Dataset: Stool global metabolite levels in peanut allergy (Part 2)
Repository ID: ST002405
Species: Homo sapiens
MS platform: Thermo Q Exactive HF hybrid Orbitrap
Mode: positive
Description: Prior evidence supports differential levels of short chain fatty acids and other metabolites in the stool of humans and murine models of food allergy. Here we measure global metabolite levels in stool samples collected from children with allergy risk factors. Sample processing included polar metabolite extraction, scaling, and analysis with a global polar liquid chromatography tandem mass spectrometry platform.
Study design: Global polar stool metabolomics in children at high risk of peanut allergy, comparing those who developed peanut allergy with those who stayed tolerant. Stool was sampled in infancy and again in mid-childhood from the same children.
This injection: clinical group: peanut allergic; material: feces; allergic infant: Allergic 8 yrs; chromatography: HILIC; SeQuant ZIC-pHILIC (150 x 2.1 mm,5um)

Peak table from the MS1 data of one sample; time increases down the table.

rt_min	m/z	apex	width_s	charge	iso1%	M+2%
6.62	211.118	7.1e5	17	-	-	-
6.62	209.092	3.4e5	19	-	-	-
6.62	255.144	2.5e5	23	-	-	-
6.62	201.088	2.0e5	12	-	-	-
6.62	251.177	1.9e5	27	-	-	-
6.62	224.129	1.9e5	16	-	-	-
6.62	282.099	1.6e5	22	-	-	-
6.62	216.134	1.6e5	7	-	-	-
6.62	113.060	1.4e5	27	-	-	-
6.62	165.055	1.3e5	19	-	-	-
6.62	244.156	1.1e5	23	-	-	-
6.65	191.111	3.7e5	21	-	-	-
6.65	233.100	2.5e5	19	-	-	-
6.65	206.085	2.2e5	17	-	-	-
6.65	228.144	1.8e5	16	-	-	-
6.65	282.102	1.6e5	23	-	-	-
6.65	196.083	1.5e5	17	-	-	-
6.65	216.159	1.1e5	10	-	-	-
6.67	233.101	2.3e5	13	-	-	-
6.67	245.112	2.0e5	23	-	-	-
6.69	110.061	5.4e5	16	-	-	-
6.69	232.118	3.3e5	47	-	-	-
6.69	165.059	2.8e5	19	-	-	-
6.69	241.089	1.4e5	10	-	-	-
6.69	264.107	1.4e5	21	-	-	-
6.69	295.165	1.1e5	30	-	-	-
6.72	198.076	2.3e5	17	-	-	-
6.72	111.045	2.2e5	12	-	-	-
6.72	251.174	2.0e5	17	-	-	-
6.72	224.129	1.5e5	14	-	-	-
6.72	189.087	1.5e5	19	-	-	-
6.72	129.066	1.2e5	16	-	-	-
6.74	182.082	7.7e5	47	-	-	-
6.74	218.102	4.8e5	40	-	-	-
6.74	187.054	4.7e5	16	-	-	-
6.74	231.113	4.5e5	8	-	-	-
6.74	180.087	4.4e5	14	-	-	-
6.74	194.085	3.6e5	13	-	-	-
6.74	209.093	3.5e5	12	-	-	-
6.74	231.134	3.5e5	45	-	-	-
6.74	307.167	2.9e5	21	1	24	-
6.74	111.045	2.0e5	15	-	-	-
6.74	296.112	2.0e5	20	-	-	-
6.74	201.074	1.8e5	16	-	-	-
6.74	244.128	1.6e5	20	-	-	-
6.74	159.077	1.6e5	29	-	-	-
6.74	201.033	1.4e5	19	-	-	-
6.74	292.138	1.2e5	47	-	-	-
6.74	346.148	1.1e5	9	-	-	-
6.76	335.130	6.7e5	22	1	19	-
6.76	335.133	6.2e5	23	1	21	-
6.76	183.077	6.0e5	32	-	-	-
6.76	259.130	5.7e5	32	1	13	-
6.76	175.108	5.5e5	25	-	-	-
6.76	161.081	5.4e5	20	-	-	-
6.76	216.134	3.9e5	11	-	-	-
6.76	286.141	3.7e5	13	-	-	-
6.76	228.134	3.5e5	16	-	-	-
6.76	257.151	3.4e5	30	-	-	-
6.76	185.111	3.0e5	12	-	-	-
6.76	145.050	2.9e5	17	-	-	-
6.76	158.118	2.7e5	31	-	-	-
6.76	296.114	2.5e5	20	-	-	-
6.76	229.119	2.4e5	15	-	-	-
6.76	247.108	2.2e5	14	-	-	-
6.76	221.102	1.9e5	17	-	-	-
6.76	203.092	1.8e5	25	-	-	-
6.76	198.096	1.3e5	16	-	-	-
6.76	90.092	1.2e5	60	-	-	-
6.76	120.066	1.1e5	19	-	-	-
6.79	330.174	4.3e5	22	-	-	-
6.79	259.128	4.1e5	28	1	18	-
6.79	186.113	3.2e5	14	-	-	-
6.79	307.164	2.2e5	28	1	32	-
6.79	100.113	2.0e5	14	-	-	-
6.79	146.981	1.9e5	45	-	-	-
6.79	152.038	1.4e5	11	-	-	-
6.79	328.149	1.2e5	23	-	-	-
6.79	224.114	1.1e5	23	-	-	-
6.79	164.067	1.1e5	31	-	-	-
6.81	232.118	5.4e5	12	-	-	-
6.81	218.102	4.6e5	58	-	-	-
6.81	330.177	4.4e5	17	-	-	-
6.81	213.087	2.2e5	15	-	-	-
6.81	325.175	1.9e5	31	-	-	-
6.81	168.015	1.8e5	14	-	-	-
6.81	254.138	1.4e5	20	-	-	-
6.81	342.156	1.4e5	15	-	-	-
6.81	272.123	1.3e5	19	-	-	-
6.81	101.060	1.2e5	14	-	-	-
6.83	95.061	2.8e5	16	-	-	-
6.83	156.102	2.7e5	28	-	-	-
6.83	257.149	2.7e5	33	-	-	-
6.83	268.155	2.7e5	15	-	-	-
6.83	246.098	1.8e5	45	-	-	-
6.83	297.146	1.8e5	12	-	-	-
6.83	179.082	1.6e5	32	-	-	-
6.83	98.061	1.5e5	8	-	-	-
6.83	364.160	1.2e5	5	-	-	-
6.83	201.095	1.1e5	13	-	-	-
6.83	160.133	1.1e5	10	-	-	-
6.86	240.087	6.3e5	9	-	-	-
6.86	236.114	4.3e5	26	-	-	-
6.86	287.159	2.7e5	26	-	-	-
6.86	154.050	2.5e5	25	-	-	-
6.86	231.171	2.5e5	6	-	-	-
6.86	248.112	2.2e5	21	-	-	-
6.86	185.111	2.1e5	5	-	-	-
6.86	100.113	2.0e5	12	-	-	-
6.86	203.092	1.9e5	19	-	-	-
6.86	140.669	1.8e5	12	-	-	-
6.86	254.140	1.8e5	23	-	-	-
6.86	249.146	1.7e5	11	-	-	-
6.86	210.076	1.5e5	22	-	-	-
6.86	311.161	1.5e5	12	-	-	-
6.86	271.166	1.3e5	13	-	-	-
6.86	169.069	1.1e5	31	-	-	-
6.86	126.092	1.1e5	19	-	-	-
6.86	147.048	1.1e5	16	-	-	-
6.88	188.075	4.3e5	17	-	-	-
6.88	216.135	4.1e5	13	-	-	-
6.88	204.087	4.1e5	37	-	-	-
6.88	219.135	3.5e5	9	-	-	-
6.88	337.174	3.3e5	22	-	-	-
6.88	355.184	2.9e5	16	-	-	-
6.88	249.123	1.3e5	15	-	-	-
6.88	103.124	1.2e5	23	-	-	-
6.88	283.117	1.2e5	11	-	-	-
6.88	193.097	1.1e5	31	-	-	-
6.90	236.112	3.0e5	28	-	-	-
6.90	478.227	3.0e5	12	-	-	-
6.90	337.177	2.9e5	25	-	-	-
6.90	294.153	2.8e5	35	-	-	-
6.90	355.188	2.5e5	13	-	-	-
6.90	246.135	2.5e5	28	-	-	-
6.90	95.061	2.5e5	9	-	-	-
6.90	271.130	1.9e5	19	-	-	-
6.90	236.185	1.8e5	19	-	-	-
6.90	210.077	1.6e5	16	-	-	-
6.90	88.076	1.3e5	23	-	-	-
6.90	145.105	1.3e5	10	-	-	-
6.90	294.134	1.2e5	36	-	-	-
6.90	289.090	1.1e5	22	-	-	-
6.93	331.127	3.9e5	18	-	-	-
6.93	268.153	2.9e5	20	-	-	-
6.93	216.123	2.8e5	10	-	-	-
6.93	292.139	2.2e5	15	-	-	-
6.93	297.144	2.1e5	14	-	-	-
6.93	241.119	2.0e5	18	-	-	-
6.93	269.149	2.0e5	7	-	-	-
6.93	300.143	2.0e5	21	-	-	-
6.93	169.061	2.0e5	29	-	-	-
6.93	373.141	1.9e5	15	-	-	-
6.93	473.238	1.8e5	23	-	-	-
6.93	451.219	1.6e5	17	-	-	-
6.93	209.067	1.6e5	22	-	-	-
6.93	138.055	1.5e5	12	-	-	-
6.93	280.138	1.4e5	56	-	-	-
6.93	141.126	1.3e5	18	-	-	-
6.93	215.122	1.2e5	9	-	-	-
6.96	237.159	7.9e5	32	-	-	-
6.96	204.124	6.9e5	21	-	-	-
6.96	243.133	6.8e5	26	-	-	-
6.96	240.123	5.6e5	34	-	-	-
6.96	256.140	4.3e5	24	-	-	-
6.96	149.024	4.3e5	17	-	-	-
6.96	120.057	4.0e5	18	-	-	-
6.96	188.074	4.0e5	19	-	-	-
6.96	252.124	3.6e5	26	-	-	-
6.96	189.073	3.5e5	25	-	-	-
6.96	81.034	3.4e5	19	-	-	-
6.96	478.231	3.0e5	11	-	-	-
6.96	116.071	2.9e5	24	-	-	-
6.96	167.051	2.9e5	19	-	-	-
6.96	213.098	2.6e5	17	-	-	-
6.96	367.185	2.3e5	13	-	-	-
6.96	336.157	2.2e5	8	-	-	-
6.96	485.228	2.1e5	19	-	-	-
6.96	175.116	2.1e5	18	-	-	-
6.96	383.328	1.8e5	14	-	-	-
6.96	185.056	1.7e5	12	-	-	-
6.96	188.032	1.7e5	6	-	-	-
6.96	328.140	1.5e5	8	-	-	-
6.98	207.113	7.8e5	19	-	-	-
6.98	171.113	7.1e5	58	-	-	-
6.98	226.107	6.5e5	39	-	-	-
6.98	243.135	5.9e5	24	-	-	-
6.98	330.153	4.8e5	21	-	-	-
6.98	166.108	4.4e5	15	-	-	-
6.98	190.086	4.3e5	14	-	-	-
6.98	154.087	3.8e5	18	-	-	-
6.98	287.161	3.7e5	18	-	-	-
6.98	252.122	3.4e5	19	-	-	-
6.98	200.103	3.4e5	24	-	-	-
6.98	250.107	3.3e5	24	-	-	-
6.98	166.164	3.1e5	21	-	-	-
6.98	91.055	2.9e5	20	-	-	-
6.98	180.160	2.3e5	17	-	-	-
6.98	483.207	2.2e5	13	-	-	-
6.98	256.082	1.9e5	15	-	-	-
6.98	273.143	1.9e5	31	-	-	-
6.98	181.061	1.8e5	15	-	-	-
6.98	139.018	1.8e5	8	-	-	-
7.01	142.063	8.2e5	18	-	-	-
7.01	131.049	7.1e5	17	-	-	-
7.01	166.064	5.9e5	9	-	-	-
7.01	163.133	5.4e5	15	-	-	-
7.01	331.131	5.4e5	15	1	33	-
7.01	261.096	4.6e5	17	-	-	-
7.01	192.123	3.4e5	21	-	-	-
7.01	208.119	3.3e5	29	-	-	-
7.01	91.055	3.3e5	13	-	-	-
7.01	187.058	3.0e5	29	-	-	-
7.01	152.128	2.7e5	11	-	-	-
7.01	227.139	2.7e5	7	-	-	-
7.01	166.597	2.4e5	18	-	-	-
7.01	229.155	2.4e5	11	-	-	-
7.01	834.374	2.3e5	20	-	-	-
7.01	387.271	2.3e5	9	-	-	-
7.01	188.069	2.2e5	11	-	-	-
7.01	401.192	2.0e5	10	-	-	-
7.01	302.124	1.8e5	6	-	-	-
7.01	81.054	1.8e5	18	-	-	-
7.01	476.235	1.6e5	17	-	-	-
7.01	184.465	1.4e5	8	-	-	-
7.01	86.355	1.4e5	14	-	-	-
7.04	331.164	6.4e5	11	-	-	-
7.04	107.050	5.5e5	17	-	-	-
7.04	410.219	5.0e5	20	-	-	-
7.04	232.130	4.0e5	14	-	-	-
7.04	153.999	3.5e5	15	-	-	-
7.04	206.139	2.6e5	21	-	-	-
7.04	166.595	2.4e5	15	-	-	-
7.04	314.122	2.4e5	19	-	-	-
7.04	245.185	2.4e5	9	-	-	-
7.04	187.072	2.3e5	23	-	-	-
7.04	201.087	2.3e5	43	-	-	-
7.04	218.139	2.3e5	15	-	-	-
7.04	165.580	2.2e5	11	-	-	-
7.04	242.132	2.1e5	14	-	-	-
7.04	327.154	2.1e5	17	-	-	-
7.04	77.039	1.9e5	7	-	-	-
7.04	245.150	1.8e5	19	-	-	-
7.04	137.069	1.8e5	9	-	-	-
7.04	183.106	1.8e5	25	-	-	-
7.04	360.212	1.8e5	8	-	-	-
7.04	69.034	1.7e5	13	-	-	-
7.04	283.128	1.7e5	23	-	-	-
7.04	264.114	1.5e5	12	-	-	-
7.04	96.069	1.5e5	14	-	-	-
7.07	129.105	7.7e5	15	-	-	-
7.07	144.081	7.3e5	17	-	-	-
7.07	332.169	6.8e5	14	1	9	-
7.07	175.111	6.0e5	15	-	-	-
7.07	107.050	6.0e5	15	-	-	-
7.07	238.107	5.5e5	21	-	-	-
7.07	286.138	5.3e5	47	-	-	-
7.07	331.166	4.7e5	17	-	-	-
7.07	406.205	4.6e5	13	-	-	-
7.07	120.105	4.6e5	12	-	-	-
7.07	451.206	4.3e5	17	-	-	-
7.07	245.113	3.8e5	15	-	-	-
7.07	216.087	3.7e5	14	-	-	-
7.07	149.118	3.4e5	26	-	-	-
7.07	395.292	3.1e5	25	-	-	-
7.07	155.082	2.5e5	13	-	-	-
7.07	320.197	2.5e5	22	-	-	-
7.07	112.087	2.3e5	21	-	-	-
7.07	165.618	2.3e5	10	-	-	-
7.07	177.066	2.2e5	18	-	-	-
7.07	234.077	2.1e5	39	-	-	-
7.07	328.151	2.1e5	21	-	-	-
7.07	404.190	2.1e5	19	-	-	-
7.07	326.038	1.9e5	15	-	-	-
7.07	166.556	1.8e5	12	-	-	-
7.07	86.097	1.8e5	26	-	-	-
7.07	178.087	1.2e5	37	-	-	-
7.09	118.065	7.1e5	13	-	-	-
7.09	149.060	6.8e5	18	-	-	-
7.09	330.156	6.6e5	15	-	-	-
7.09	379.297	5.9e5	55	1	29	-
7.09	410.215	5.7e5	21	-	-	-
7.09	406.209	4.2e5	13	-	-	-
7.09	261.094	3.7e5	18	-	-	-
7.09	267.121	2.9e5	23	-	-	-
7.09	287.131	2.9e5	32	-	-	-
7.09	201.124	2.6e5	21	-	-	-
7.09	404.193	2.4e5	12	-	-	-
7.09	120.058	2.4e5	14	-	-	-
7.09	226.118	2.4e5	17	-	-	-
7.09	354.285	2.0e5	9	-	-	-
7.09	300.145	1.9e5	15	-	-	-
7.09	184.061	1.8e5	59	-	-	-
7.09	236.183	1.8e5	14	-	-	-
7.09	269.122	1.8e5	7	-	-	-
7.09	377.172	1.8e5	21	-	-	-
7.09	268.127	1.6e5	18	-	-	-
7.09	198.124	1.6e5	9	-	-	-
7.09	277.117	1.5e5	7	-	-	-
7.09	107.868	1.5e5	15	-	-	-
7.09	154.050	1.4e5	15	-	-	-
7.09	96.215	1.3e5	15	-	-	-
7.11	308.111	8.3e5	24	1	15	-
7.11	266.159	5.2e5	16	-	-	-
7.11	339.156	5.1e5	16	-	-	-
7.11	339.154	5.0e5	15	-	-	-
7.11	158.093	4.2e5	25	-	-	-
7.11	148.061	4.0e5	27	-	-	-
7.11	250.108	3.9e5	18	-	-	-
7.11	395.289	2.9e5	35	-	-	-
7.11	227.102	2.5e5	31	-	-	-
7.11	255.133	2.4e5	35	-	-	-
7.11	267.119	2.3e5	18	-	-	-
7.11	251.133	1.9e5	16	-	-	-
7.11	300.344	1.9e5	12	-	-	-
7.11	160.061	1.7e5	19	-	-	-
7.11	235.137	1.4e5	28	-	-	-
7.11	329.171	1.4e5	13	-	-	-
7.11	107.865	1.2e5	21	-	-	-
7.13	262.127	4.7e5	27	-	-	-
7.13	114.067	3.6e5	23	-	-	-
7.13	227.103	2.9e5	12	-	-	-
7.13	233.113	1.8e5	13	-	-	-
7.13	258.096	1.6e5	48	-	-	-
7.13	126.055	1.6e5	63	-	-	-
7.13	387.273	1.5e5	10	-	-	-
7.13	267.094	1.5e5	24	-	-	-
7.13	88.076	1.3e5	28	-	-	-
7.13	289.139	1.2e5	26	-	-	-
7.16	256.138	4.5e5	25	-	-	-
7.16	332.114	3.4e5	14	-	-	-
7.16	253.119	3.0e5	40	-	-	-
7.16	326.133	2.6e5	34	-	-	-
7.16	234.097	2.1e5	18	-	-	-
7.16	256.119	2.0e5	15	-	-	-
7.16	351.154	2.0e5	27	-	-	-
7.16	232.154	1.9e5	25	-	-	-
7.16	481.187	1.8e5	30	-	-	-
7.16	285.143	1.6e5	18	-	-	-
7.16	159.113	1.5e5	25	-	-	-
7.16	278.161	1.5e5	14	-	-	-
7.16	335.159	1.4e5	22	-	-	-
7.16	160.097	1.4e5	19	-	-	-
7.16	411.222	1.2e5	13	-	-	-
7.16	192.102	1.2e5	18	-	-	-
7.16	341.170	1.1e5	28	-	-	-
7.16	372.165	1.1e5	17	-	-	-
7.18	238.108	5.4e5	24	1	14	-
7.18	336.154	5.3e5	20	-	-	-
7.18	240.124	5.0e5	21	-	-	-
7.18	262.130	4.9e5	34	-	-	-
7.18	216.087	3.6e5	20	-	-	-
7.18	187.058	3.2e5	16	-	-	-
7.18	332.118	2.5e5	14	-	-	-
7.18	255.135	2.5e5	14	-	-	-
7.18	260.148	2.5e5	32	-	-	-
7.18	213.099	2.3e5	66	-	-	-
7.18	294.156	2.0e5	12	-	-	-
7.18	198.124	2.0e5	10	-	-	-
7.18	227.128	1.9e5	15	-	-	-
7.18	273.146	1.9e5	19	-	-	-
7.18	81.034	1.7e5	13	-	-	-
7.18	290.122	1.7e5	22	-	-	-
7.18	222.113	1.4e5	12	-	-	-
7.18	317.172	1.4e5	25	-	-	-
7.18	148.097	1.3e5	20	-	-	-
7.18	278.159	1.3e5	19	-	-	-
7.18	295.128	1.3e5	26	-	-	-
7.18	231.098	1.2e5	23	-	-	-
7.18	209.117	1.1e5	17	-	-	-
7.21	245.113	4.9e5	17	-	-	-
7.21	260.112	3.2e5	27	-	-	-
7.21	151.097	2.3e5	4	-	-	-
7.21	196.058	2.1e5	19	-	-	-
7.21	197.092	1.5e5	12	-	-	-
7.21	166.144	1.5e5	26	-	-	-
7.21	222.112	1.2e5	16	-	-	-
7.21	247.129	1.2e5	26	-	-	-
7.23	156.066	6.6e5	21	-	-	-
7.23	147.066	4.3e5	31	-	-	-
7.23	234.078	1.4e5	16	-	-	-
7.23	174.117	1.1e5	16	-	-	-
7.26	254.113	6.7e5	21	1	14	-
7.26	151.043	6.1e5	19	-	-	-
7.26	114.056	4.1e5	28	-	-	-
7.26	315.166	3.1e5	28	-	-	-
7.26	243.076	2.3e5	27	-	-	-
7.26	234.171	1.6e5	18	-	-	-
7.26	228.098	1.3e5	10	-	-	-
7.26	224.113	1.1e5	21	-	-	-
7.28	114.092	6.6e5	26	-	-	-
7.28	151.097	6.5e5	11	-	-	-
7.28	337.145	4.0e5	20	-	-	-
7.28	164.092	3.6e5	30	-	-	-
7.28	196.097	3.6e5	14	-	-	-
7.28	204.087	2.9e5	26	-	-	-
7.28	138.019	2.7e5	9	-	-	-
7.28	332.190	2.5e5	23	-	-	-
7.28	326.136	2.2e5	20	-	-	-
7.28	198.113	1.7e5	9	-	-	-
